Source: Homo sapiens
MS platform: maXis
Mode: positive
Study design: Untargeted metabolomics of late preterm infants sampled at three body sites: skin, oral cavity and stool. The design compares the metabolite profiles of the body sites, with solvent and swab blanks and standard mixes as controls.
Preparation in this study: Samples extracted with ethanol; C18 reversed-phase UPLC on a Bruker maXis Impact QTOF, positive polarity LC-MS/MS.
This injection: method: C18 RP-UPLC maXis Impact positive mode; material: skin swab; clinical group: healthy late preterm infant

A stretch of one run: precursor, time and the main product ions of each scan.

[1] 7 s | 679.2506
ion at 365.138, 999; ion at 337.105, 470; ion at 366.141, 198; ion at 338.110, 103; ion at 365.084, 44; ion at 367.146, 38; ion at 622.022, 31

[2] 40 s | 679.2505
ion at 365.137, 999; ion at 337.106, 595; ion at 366.142, 191; ion at 338.109, 154; ion at 367.140, 34; ion at 243.099, 31; ion at 365.073, 23; ion at 339.112, 22

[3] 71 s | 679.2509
ion at 365.138, 999; ion at 337.106, 394; ion at 366.141, 204; ion at 338.111, 108; ion at 622.029, 26

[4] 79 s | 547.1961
ion at 337.107, 999; ion at 338.112, 206; ion at 233.082, 123; ion at 339.114, 25; ion at 407.058, 23

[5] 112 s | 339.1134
ion at 337.108, 999; ion at 163.077, 194; ion at 105.033, 193; ion at 197.018, 55; ion at 215.023, 55

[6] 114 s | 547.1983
ion at 337.108, 999; ion at 338.113, 203; ion at 233.080, 122; ion at 339.114, 23

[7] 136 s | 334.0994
ion at 149.061, 999; ion at 105.034, 223; ion at 215.024, 88; ion at 150.063, 78; ion at 167.073, 78; ion at 137.060, 34

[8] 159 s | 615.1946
ion at 337.108, 999; ion at 338.111, 183; ion at 301.075, 117; ion at 339.114, 38

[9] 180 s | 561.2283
ion at 387.137, 999; ion at 249.068, 931; ion at 337.108, 518; ion at 231.056, 466; ion at 388.144, 187; ion at 213.046, 143; ion at 527.163, 88; ion at 250.072, 80;
ion at 338.112, 65; ion at 232.062, 55; ion at 389.150, 52; ion at 277.078, 49; ion at 405.144, 48; ion at 267.078, 30; ion at 305.092, 27; ion at 287.081, 25;
ion at 251.130, 21; ion at 214.046, 20

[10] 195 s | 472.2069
ion at 472.208, 999; ion at 454.197, 480; ion at 455.198, 222; ion at 233.080, 97; ion at 261.109, 92; ion at 469.248, 81; ion at 275.084, 80; ion at 390.231, 75;
ion at 456.195, 63; ion at 469.196, 59; ion at 247.090, 58; ion at 265.111, 58; ion at 229.081, 50; ion at 265.142, 50; ion at 231.097, 43; ion at 337.105, 42;
ion at 285.070, 41; ion at 408.251, 40

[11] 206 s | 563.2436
ion at 319.110, 999; ion at 301.100, 376; ion at 263.083, 286; ion at 245.074, 147; ion at 320.115, 142; ion at 337.111, 84; ion at 247.097, 73; ion at 563.246, 72;
ion at 302.102, 62; ion at 267.159, 59; ion at 321.127, 51; ion at 285.135, 40; ion at 317.074, 38; ion at 227.062, 30; ion at 299.101, 30; ion at 281.089, 29;
ion at 264.084, 26

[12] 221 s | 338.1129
ion at 215.026, 999; ion at 105.034, 979; ion at 230.073, 836; ion at 285.069, 622; ion at 197.015, 559; ion at 267.057, 429; ion at 179.005, 368; ion at 231.076, 359;
ion at 163.030, 355; ion at 286.073, 296; ion at 181.041, 241; ion at 149.061, 230; ion at 216.029, 225; ion at 106.038, 208; ion at 207.058, 189; ion at 225.068, 161;
ion at 145.020, 148; ion at 232.070, 145

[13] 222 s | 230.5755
ion at 215.026, 999; ion at 105.035, 848; ion at 197.015, 677; ion at 149.062, 444; ion at 179.005, 383; ion at 160.994, 141; ion at 95.050, 98; ion at 216.030, 88;
ion at 106.039, 85; ion at 77.039, 66; ion at 163.030, 55; ion at 150.065, 54; ion at 198.018, 51; ion at 181.041, 50; ion at 117.003, 40; ion at 145.020, 33;
ion at 180.007, 33; ion at 119.002, 31

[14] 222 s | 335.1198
ion at 230.074, 999; ion at 105.035, 656; ion at 215.026, 566; ion at 285.069, 489; ion at 197.016, 346; ion at 267.058, 324; ion at 179.005, 192; ion at 149.062, 180;
ion at 163.030, 166; ion at 207.057, 134; ion at 181.041, 125; ion at 225.069, 82; ion at 160.994, 82; ion at 145.019, 67; ion at 249.047, 65; ion at 286.072, 57;
ion at 106.038, 47; ion at 233.037, 43

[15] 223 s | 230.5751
ion at 215.026, 999; ion at 105.035, 940; ion at 197.016, 641; ion at 149.062, 412; ion at 179.004, 368; ion at 160.993, 150; ion at 216.030, 121; ion at 95.050, 111;
ion at 106.038, 107; ion at 150.066, 73; ion at 163.031, 63; ion at 77.038, 60; ion at 198.019, 60; ion at 180.008, 43; ion at 181.042, 42; ion at 145.020, 37;
ion at 56.966, 32; ion at 117.001, 27

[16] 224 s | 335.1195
ion at 230.073, 999; ion at 105.034, 677; ion at 215.026, 584; ion at 285.069, 501; ion at 197.015, 344; ion at 267.058, 310; ion at 179.004, 199; ion at 163.030, 194;
ion at 149.062, 183; ion at 181.041, 140; ion at 207.057, 132; ion at 225.069, 85; ion at 160.993, 77; ion at 145.019, 75; ion at 249.047, 60; ion at 106.038, 49;
ion at 286.072, 49; ion at 216.029, 43

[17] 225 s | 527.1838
ion at 181.052, 999; ion at 185.084, 255; ion at 182.056, 111; ion at 153.056, 74; ion at 325.098, 64; ion at 199.063, 41; ion at 155.073, 34; ion at 343.107, 30;
ion at 154.064, 28; ion at 140.047, 27; ion at 186.089, 26

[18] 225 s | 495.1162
ion at 285.069, 999; ion at 267.059, 625; ion at 303.035, 482; ion at 215.026, 474; ion at 181.052, 369; ion at 151.041, 292; ion at 197.015, 247; ion at 179.003, 140;
ion at 185.083, 129; ion at 305.035, 123; ion at 286.071, 120; ion at 249.045, 104; ion at 388.117, 104; ion at 285.028, 99; ion at 268.063, 77; ion at 153.056, 61;
ion at 160.993, 58; ion at 283.155, 55

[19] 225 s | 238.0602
ion at 105.034, 999; ion at 150.986, 581; ion at 168.999, 261; ion at 149.060, 183; ion at 212.983, 144; ion at 95.050, 137; ion at 179.004, 78; ion at 177.000, 73;
ion at 133.100, 57; ion at 132.974, 55; ion at 150.066, 53

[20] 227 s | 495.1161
ion at 301.100, 999; ion at 285.068, 561; ion at 267.059, 382; ion at 215.026, 281; ion at 319.111, 281; ion at 303.035, 267; ion at 151.041, 261; ion at 197.015, 172;
ion at 181.052, 151; ion at 283.089, 151; ion at 302.104, 115; ion at 305.032, 100; ion at 286.072, 97; ion at 179.004, 83; ion at 185.083, 72; ion at 249.048, 61;
ion at 388.114, 50; ion at 268.063, 48

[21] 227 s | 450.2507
ion at 450.251, 999; ion at 447.239, 309; ion at 447.745, 196; ion at 149.060, 191; ion at 230.073, 147; ion at 105.034, 128; ion at 233.082, 117; ion at 285.066, 65;
ion at 89.061, 63; ion at 277.100, 63; ion at 177.120, 60; ion at 448.248, 56; ion at 144.079, 51; ion at 133.088, 47; ion at 238.108, 45; ion at 283.027, 40;
ion at 267.059, 40; ion at 425.240, 40

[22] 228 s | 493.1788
ion at 301.101, 999; ion at 285.069, 770; ion at 267.058, 456; ion at 215.026, 382; ion at 303.035, 350; ion at 319.111, 282; ion at 197.016, 242; ion at 283.089, 215;
ion at 181.051, 160; ion at 302.104, 157; ion at 179.004, 117; ion at 286.074, 95; ion at 151.041, 95; ion at 285.023, 84; ion at 249.049, 80; ion at 305.035, 79;
ion at 185.083, 58; ion at 257.110, 51

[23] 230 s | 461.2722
ion at 233.084, 999; ion at 89.061, 350; ion at 249.150, 347; ion at 133.088, 346; ion at 177.114, 230; ion at 285.070, 192; ion at 251.167, 172; ion at 215.024, 145;
ion at 250.153, 145; ion at 197.018, 113; ion at 234.085, 104; ion at 267.059, 100; ion at 144.078, 90; ion at 289.103, 87; ion at 105.035, 75; ion at 221.136, 68;
ion at 271.091, 68; ion at 131.071, 66

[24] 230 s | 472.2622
ion at 472.263, 999; ion at 261.113, 330; ion at 233.080, 286; ion at 469.257, 247; ion at 469.755, 154; ion at 89.060, 95; ion at 144.078, 92; ion at 265.145, 89;
ion at 133.087, 82; ion at 263.094, 68; ion at 215.026, 67; ion at 149.061, 65; ion at 177.114, 58; ion at 262.121, 57; ion at 263.129, 53; ion at 470.256, 51;
ion at 313.064, 49; ion at 267.061, 38

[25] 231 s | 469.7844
ion at 261.113, 999; ion at 133.087, 545; ion at 233.079, 528; ion at 467.271, 427; ion at 89.060, 256; ion at 215.025, 188; ion at 467.226, 187; ion at 262.124, 172;
ion at 263.134, 166; ion at 263.094, 163; ion at 149.062, 150; ion at 468.275, 148; ion at 285.071, 132; ion at 240.118, 125; ion at 293.140, 118; ion at 267.056, 112;
ion at 177.114, 105; ion at 265.144, 105

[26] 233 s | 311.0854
ion at 156.078, 999; ion at 156.013, 388; ion at 108.045, 359; ion at 92.050, 197; ion at 311.085, 165; ion at 245.107, 108; ion at 154.062, 95; ion at 149.061, 88;
ion at 155.071, 78; ion at 218.026, 78; ion at 173.061, 71; ion at 157.082, 59; ion at 105.033, 48; ion at 230.082, 42; ion at 141.055, 41; ion at 125.060, 39;
ion at 110.061, 35; ion at 127.051, 30

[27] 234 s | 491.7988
ion at 133.087, 999; ion at 285.068, 807; ion at 89.059, 714; ion at 177.116, 491; ion at 267.057, 488; ion at 215.026, 465; ion at 303.032, 375; ion at 233.082, 315;
ion at 301.095, 270; ion at 221.145, 203; ion at 283.155, 192; ion at 197.018, 169; ion at 146.096, 166; ion at 277.105, 164; ion at 102.071, 142; ion at 286.069, 142;
ion at 196.089, 141; ion at 179.005, 140

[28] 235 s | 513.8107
ion at 305.139, 999; ion at 133.088, 932; ion at 177.116, 603; ion at 89.060, 455; ion at 144.081, 374; ion at 233.081, 358; ion at 303.124, 257; ion at 306.146, 245;
ion at 166.095, 226; ion at 285.072, 216; ion at 277.100, 213; ion at 215.029, 211; ion at 175.099, 186; ion at 283.040, 166; ion at 491.265, 151; ion at 155.075, 121;
ion at 135.116, 120; ion at 155.098, 115

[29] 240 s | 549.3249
ion at 337.109, 999; ion at 338.114, 207; ion at 233.082, 185; ion at 133.088, 106; ion at 89.059, 47; ion at 177.114, 37; ion at 339.116, 33; ion at 234.086, 31;
ion at 144.078, 21

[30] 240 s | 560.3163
ion at 560.316, 999; ion at 557.807, 100; ion at 557.306, 89; ion at 337.110, 84; ion at 133.087, 63; ion at 177.116, 50; ion at 144.080, 42; ion at 277.101, 27;
ion at 558.310, 25; ion at 89.059, 22; ion at 166.093, 18; ion at 349.207, 17; ion at 249.150, 14; ion at 221.141, 14; ion at 349.169, 12; ion at 351.184, 12;
ion at 338.111, 12; ion at 262.125, 12

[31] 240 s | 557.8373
ion at 133.087, 999; ion at 144.079, 560; ion at 177.116, 472; ion at 277.100, 417; ion at 89.059, 371; ion at 555.195, 221; ion at 337.111, 219; ion at 233.079, 191;
ion at 349.169, 187; ion at 124.079, 186; ion at 149.063, 186; ion at 221.143, 179; ion at 259.089, 166; ion at 285.069, 147; ion at 166.089, 141; ion at 345.131, 124;
ion at 175.097, 111; ion at 188.105, 105

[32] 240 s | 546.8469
ion at 337.110, 999; ion at 338.112, 187; ion at 233.081, 149; ion at 133.087, 55; ion at 89.060, 30; ion at 339.115, 28; ion at 545.294, 28; ion at 335.186, 23;
ion at 177.112, 22

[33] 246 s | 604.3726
ion at 133.088, 999; ion at 89.060, 541; ion at 177.114, 426; ion at 601.330, 350; ion at 365.141, 325; ion at 337.110, 300; ion at 124.080, 259; ion at 409.068, 238;
ion at 601.837, 232; ion at 102.069, 219; ion at 602.342, 204; ion at 261.113, 152; ion at 221.144, 145; ion at 80.055, 117; ion at 144.075, 105; ion at 287.127, 97;
ion at 293.176, 97; ion at 391.218, 92

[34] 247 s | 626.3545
ion at 623.040, 999; ion at 626.356, 760; ion at 624.039, 276; ion at 541.016, 87; ion at 133.088, 80; ion at 177.115, 69; ion at 89.060, 66; ion at 623.346, 56;
ion at 622.040, 52; ion at 623.850, 47; ion at 144.081, 39; ion at 559.030, 36; ion at 124.084, 36; ion at 477.995, 31; ion at 221.141, 25; ion at 457.006, 23;
ion at 215.025, 22; ion at 435.090, 22

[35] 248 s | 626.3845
ion at 623.039, 999; ion at 624.042, 269; ion at 133.088, 122; ion at 151.040, 119; ion at 541.017, 88; ion at 177.113, 71; ion at 89.061, 64; ion at 622.039, 58;
ion at 124.082, 50; ion at 623.348, 46; ion at 542.017, 39; ion at 540.019, 37; ion at 144.079, 37; ion at 559.031, 29; ion at 478.999, 28; ion at 623.847, 28;
ion at 337.109, 28; ion at 476.998, 22

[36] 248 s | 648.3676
ion at 337.110, 999; ion at 648.369, 470; ion at 338.114, 105; ion at 645.360, 50; ion at 133.088, 49; ion at 177.114, 41; ion at 89.059, 35; ion at 149.061, 29;
ion at 144.079, 27; ion at 365.140, 22

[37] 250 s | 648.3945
ion at 337.109, 999; ion at 338.113, 148; ion at 133.088, 53; ion at 89.061, 33; ion at 177.112, 30; ion at 645.359, 30; ion at 149.061, 22

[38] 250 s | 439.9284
ion at 233.081, 999; ion at 437.256, 368; ion at 234.084, 107; ion at 438.258, 102; ion at 149.060, 84; ion at 215.025, 71; ion at 133.087, 58; ion at 437.213, 56;
ion at 251.089, 52; ion at 437.904, 49

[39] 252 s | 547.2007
ion at 337.110, 999; ion at 338.112, 186; ion at 233.082, 142; ion at 339.115, 28

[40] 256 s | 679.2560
ion at 365.140, 999; ion at 337.108, 555; ion at 366.146, 195; ion at 338.112, 77; ion at 367.150, 73; ion at 335.185, 41; ion at 367.220, 24; ion at 677.355, 23;
ion at 205.045, 21

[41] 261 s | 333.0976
ion at 149.061, 999; ion at 105.034, 200; ion at 150.064, 96; ion at 215.028, 33; ion at 197.013, 28; ion at 210.123, 23

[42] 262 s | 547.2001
ion at 337.109, 999; ion at 338.112, 170; ion at 233.080, 125; ion at 335.188, 46; ion at 339.114, 26

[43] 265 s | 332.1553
ion at 149.062, 999; ion at 105.034, 271; ion at 150.065, 85; ion at 215.028, 49; ion at 160.988, 20

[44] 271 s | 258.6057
ion at 105.034, 999; ion at 215.025, 694; ion at 197.014, 466; ion at 163.077, 375; ion at 179.003, 260; ion at 160.993, 113; ion at 106.037, 91; ion at 216.029, 61;
ion at 233.036, 59; ion at 211.031, 56; ion at 164.080, 51; ion at 198.019, 48; ion at 229.040, 44; ion at 95.049, 36; ion at 180.006, 32; ion at 191.060, 32;
ion at 77.039, 27; ion at 193.022, 25

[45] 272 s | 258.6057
ion at 105.034, 999; ion at 215.025, 599; ion at 197.014, 430; ion at 163.076, 393; ion at 179.003, 211; ion at 160.992, 107; ion at 106.038, 105; ion at 229.041, 59;
ion at 164.080, 58; ion at 233.035, 50; ion at 216.027, 42; ion at 198.018, 40; ion at 211.032, 38; ion at 95.050, 37; ion at 133.019, 31; ion at 180.006, 26;
ion at 193.019, 26; ion at 151.030, 25

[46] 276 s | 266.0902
ion at 150.985, 999; ion at 168.995, 470; ion at 105.033, 442; ion at 253.019, 400; ion at 212.985, 379; ion at 209.027, 255; ion at 148.992, 188; ion at 187.008, 128;
ion at 163.077, 114; ion at 191.019, 110; ion at 231.000, 95; ion at 130.979, 83; ion at 132.971, 79; ion at 207.029, 76; ion at 133.979, 75; ion at 200.986, 75;
ion at 205.024, 75; ion at 164.964, 71

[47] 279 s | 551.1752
ion at 331.064, 999; ion at 313.100, 799; ion at 295.088, 646; ion at 215.025, 407; ion at 333.062, 327; ion at 197.013, 223; ion at 313.057, 162; ion at 332.068, 147;
ion at 163.078, 126; ion at 179.003, 119; ion at 314.103, 107; ion at 296.089, 106; ion at 515.200, 96; ion at 277.079, 93; ion at 160.993, 84; ion at 255.057, 84;
ion at 549.305, 70; ion at 399.117, 44

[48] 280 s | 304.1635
ion at 215.025, 999; ion at 287.119, 596; ion at 269.108, 592; ion at 197.013, 488; ion at 179.003, 290; ion at 231.091, 235; ion at 105.032, 221; ion at 247.087, 216;
ion at 213.083, 140; ion at 191.061, 128; ion at 251.096, 121; ion at 288.120, 118; ion at 257.107, 102; ion at 229.074, 99; ion at 271.127, 86; ion at 160.993, 85;
ion at 217.073, 75; ion at 261.099, 73

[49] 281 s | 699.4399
ion at 387.208, 999; ion at 369.198, 432; ion at 388.211, 189; ion at 699.440, 126; ion at 370.203, 90; ion at 367.213, 42; ion at 351.189, 39; ion at 353.232, 39;
ion at 389.208, 38; ion at 287.119, 29; ion at 367.183, 28; ion at 371.200, 22

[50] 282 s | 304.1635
ion at 215.023, 999; ion at 287.120, 593; ion at 197.014, 529; ion at 269.108, 434; ion at 179.002, 283; ion at 231.092, 227; ion at 105.033, 187; ion at 247.086, 186;
ion at 295.087, 125; ion at 191.061, 123; ion at 213.078, 115; ion at 271.124, 96; ion at 207.057, 92; ion at 209.071, 75; ion at 243.096, 71; ion at 217.075, 70;
ion at 229.075, 70; ion at 160.992, 65

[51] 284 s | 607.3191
ion at 387.207, 999; ion at 369.197, 639; ion at 366.141, 199; ion at 388.214, 176; ion at 261.113, 141; ion at 370.205, 113; ion at 365.138, 109; ion at 607.321, 100;
ion at 351.187, 93; ion at 287.118, 81; ion at 247.086, 66; ion at 262.117, 54; ion at 367.213, 49; ion at 269.107, 46; ion at 367.142, 43; ion at 389.214, 41;
ion at 352.191, 37; ion at 385.188, 29

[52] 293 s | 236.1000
ion at 105.033, 999; ion at 163.075, 300; ion at 227.060, 256; ion at 189.042, 175; ion at 171.034, 132; ion at 209.051, 91; ion at 207.051, 72; ion at 153.024, 56;
ion at 183.036, 52; ion at 201.041, 52; ion at 95.049, 46; ion at 131.000, 46

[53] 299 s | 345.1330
ion at 105.033, 999; ion at 163.075, 988; ion at 179.071, 385; ion at 345.134, 335; ion at 135.044, 226; ion at 149.061, 208; ion at 193.125, 167; ion at 164.081, 139;
ion at 293.216, 134; ion at 211.133, 108; ion at 197.016, 92; ion at 125.095, 89; ion at 173.118, 74; ion at 157.100, 72; ion at 121.102, 71; ion at 119.085, 57;
ion at 285.108, 56; ion at 131.091, 55

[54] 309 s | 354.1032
ion at 354.106, 999; ion at 197.014, 915; ion at 267.123, 669; ion at 149.058, 528; ion at 215.023, 402; ion at 351.212, 375; ion at 121.028, 291

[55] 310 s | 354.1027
ion at 354.106, 999; ion at 215.022, 771; ion at 197.012, 686

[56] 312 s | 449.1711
ion at 149.060, 999; ion at 449.177, 572; ion at 337.022, 372; ion at 393.087, 334; ion at 149.025, 210; ion at 105.034, 187; ion at 229.067, 180; ion at 447.268, 157;
ion at 447.234, 122; ion at 150.063, 111; ion at 215.020, 74; ion at 327.143, 70; ion at 447.156, 64; ion at 227.127, 52; ion at 125.093, 49; ion at 193.103, 48

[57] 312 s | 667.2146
ion at 353.100, 999; ion at 337.104, 861; ion at 354.103, 248; ion at 338.108, 162; ion at 609.247, 45; ion at 335.184, 37; ion at 355.106, 24; ion at 339.112, 23;
ion at 351.219, 21

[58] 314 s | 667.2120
ion at 353.099, 999; ion at 337.105, 785; ion at 354.103, 223; ion at 338.108, 163; ion at 609.253, 118; ion at 335.183, 62; ion at 335.220, 59; ion at 549.226, 49;
ion at 355.101, 40; ion at 489.215, 38; ion at 610.253, 34; ion at 227.143, 33; ion at 287.166, 23; ion at 622.026, 20

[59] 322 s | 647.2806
ion at 337.104, 999; ion at 409.160, 570; ion at 227.142, 154; ion at 410.163, 149; ion at 261.108, 89; ion at 338.107, 79; ion at 287.162, 59; ion at 149.058, 57;
ion at 333.201, 46; ion at 285.070, 38; ion at 183.120, 35; ion at 645.341, 33; ion at 645.396, 33; ion at 335.214, 29; ion at 407.205, 26; ion at 169.100, 25;
ion at 129.073, 25; ion at 143.079, 24

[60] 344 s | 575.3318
ion at 337.102, 999; ion at 261.106, 733; ion at 227.125, 342; ion at 365.131, 276; ion at 189.110, 262; ion at 338.105, 241; ion at 387.235, 187; ion at 125.095, 147;
ion at 171.102, 119; ion at 262.110, 116; ion at 245.136, 115; ion at 415.231, 101; ion at 335.218, 87; ion at 369.227, 69; ion at 366.138, 67; ion at 557.328, 63;
ion at 293.208, 59; ion at 397.222, 54

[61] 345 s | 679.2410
ion at 365.133, 999; ion at 337.102, 524; ion at 366.137, 201; ion at 338.107, 127; ion at 438.189, 118; ion at 437.193, 67; ion at 366.100, 54; ion at 365.188, 50;
ion at 335.215, 49; ion at 369.190, 39; ion at 677.443, 37; ion at 363.179, 36; ion at 211.091, 35; ion at 677.392, 35; ion at 677.311, 33; ion at 383.163, 30;
ion at 368.170, 28; ion at 367.204, 26

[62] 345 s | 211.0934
ion at 105.032, 999; ion at 149.058, 565; ion at 95.048, 114; ion at 77.037, 61; ion at 106.036, 54; ion at 189.045, 46

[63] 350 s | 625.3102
ion at 622.021, 999; ion at 623.022, 265; ion at 625.311, 114; ion at 539.999, 107; ion at 477.985, 48; ion at 558.010, 43; ion at 437.211, 34; ion at 393.966, 28;
ion at 475.988, 23; ion at 455.982, 23

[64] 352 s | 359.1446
ion at 121.027, 999; ion at 163.072, 750; ion at 105.032, 672; ion at 179.068, 608; ion at 180.074, 102; ion at 164.078, 78; ion at 106.035, 46; ion at 135.079, 46;
ion at 122.032, 38

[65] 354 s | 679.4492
ion at 679.450, 999; ion at 365.131, 414; ion at 337.101, 184; ion at 366.134, 113; ion at 363.114, 58; ion at 437.191, 57; ion at 338.101, 52; ion at 438.191, 46;
ion at 677.436, 40; ion at 381.130, 39; ion at 367.204, 38; ion at 364.121, 30; ion at 335.217, 23; ion at 677.354, 23; ion at 367.148, 20; ion at 369.178, 19;
ion at 349.143, 19; ion at 439.199, 18

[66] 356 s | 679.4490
ion at 679.448, 999; ion at 365.131, 391; ion at 337.100, 148; ion at 366.135, 91; ion at 363.115, 50; ion at 338.105, 46; ion at 367.205, 45; ion at 335.213, 33;
ion at 677.426, 24; ion at 367.142, 24; ion at 381.123, 19; ion at 365.225, 18; ion at 368.209, 15; ion at 677.380, 14; ion at 337.233, 14; ion at 336.220, 13;
ion at 437.189, 12; ion at 369.184, 12

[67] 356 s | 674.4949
ion at 365.130, 999; ion at 337.100, 444; ion at 437.187, 396; ion at 335.214, 257; ion at 363.114, 228; ion at 117.088, 201; ion at 175.129, 168; ion at 163.072, 106;
ion at 227.123, 92; ion at 359.176, 88; ion at 361.173, 82; ion at 379.103, 79; ion at 367.204, 78; ion at 333.200, 77; ion at 365.187, 73; ion at 109.099, 70;
ion at 365.223, 68; ion at 381.125, 61

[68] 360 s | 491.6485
ion at 334.091, 999; ion at 149.057, 548; ion at 105.031, 302; ion at 475.100, 282; ion at 335.094, 124; ion at 371.074, 117; ion at 215.020, 98; ion at 389.085, 96;
ion at 476.103, 87; ion at 285.061, 83; ion at 197.009, 63; ion at 150.061, 60; ion at 267.050, 57; ion at 178.999, 34; ion at 345.060, 32; ion at 106.035, 27;
ion at 336.088, 26; ion at 273.074, 24

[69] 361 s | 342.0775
ion at 105.031, 999; ion at 149.058, 804; ion at 283.023, 243; ion at 150.982, 240; ion at 212.982, 196; ion at 238.996, 190; ion at 195.007, 112; ion at 106.035, 110;
ion at 168.991, 89; ion at 150.061, 76; ion at 265.004, 70; ion at 230.991, 64; ion at 176.998, 63; ion at 163.073, 63; ion at 220.986, 57; ion at 194.974, 45;
ion at 95.047, 44; ion at 285.020, 41

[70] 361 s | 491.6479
ion at 334.091, 999; ion at 149.057, 534; ion at 105.031, 291; ion at 475.100, 274; ion at 371.075, 119; ion at 335.094, 119; ion at 215.020, 99; ion at 285.061, 84;
ion at 389.085, 82; ion at 476.103, 75; ion at 197.009, 61; ion at 150.061, 55; ion at 267.051, 53; ion at 178.999, 31; ion at 345.060, 31; ion at 273.073, 26;
ion at 106.035, 23; ion at 336.089, 23

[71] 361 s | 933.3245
ion at 619.215, 999; ion at 620.218, 360; ion at 621.217, 120; ion at 637.224, 106; ion at 469.041, 87; ion at 638.230, 38; ion at 622.219, 27

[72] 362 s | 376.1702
ion at 149.057, 999; ion at 105.031, 205; ion at 150.061, 100

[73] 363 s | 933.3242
ion at 619.214, 999; ion at 620.217, 345; ion at 637.224, 121; ion at 621.216, 111; ion at 469.040, 85; ion at 638.229, 34; ion at 622.218, 22; ion at 669.320, 22

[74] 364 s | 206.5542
ion at 197.008, 999; ion at 105.032, 842; ion at 178.999, 362; ion at 95.047, 234; ion at 160.987, 216; ion at 77.037, 149; ion at 168.993, 140; ion at 150.984, 106;
ion at 56.962, 66; ion at 198.018, 66
